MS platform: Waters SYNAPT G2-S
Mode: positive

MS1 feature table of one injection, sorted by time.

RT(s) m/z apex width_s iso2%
207 595.371 3.4e3 344 -
207 573.359 2.9e3 312 -
207 1040.630 2.4e3 160 -
207 546.397 2.3e3 41 -
207 697.933 2.1e3 157 -
210 639.398 4.1e3 759 -
210 661.411 4.0e3 501 -
210 299.162 3.7e3 358 -
210 617.384 3.3e3 463 -
210 705.938 2.5e3 163 -
210 551.346 2.3e3 157 -
210 727.951 2.2e3 49 -
213 535.400 8.3e3 315 -
213 683.423 3.8e3 376 -
213 700.556 3.0e3 206 -
213 521.332 2.5e3 344 -
213 353.266 2.4e3 180 -
213 155.047 2.4e3 171 -
213 267.158 2.4e3 309 -
213 952.579 2.4e3 32 -
213 590.423 2.3e3 87 -
213 634.450 2.1e3 35 -
213 249.185 2.0e3 148 -
213 496.420 2.0e3 20 -
216 601.941 1.1e4 334 -
216 1052.766 4.0e3 223 -
216 400.254 3.6e3 350 -
216 648.437 3.5e3 280 -
216 548.393 3.2e3 178 -
216 388.394 3.2e3 344 -
216 297.240 3.1e3 353 -
216 533.717 3.0e3 168 -
216 519.041 3.0e3 101 -
216 444.333 2.7e3 338 -
216 226.180 2.7e3 350 -
216 426.218 2.5e3 338 -
216 302.248 2.4e3 198 -
216 908.551 2.4e3 160 -
219 1036.771 1.2e4 137 -
219 1168.850 1.0e4 137 -
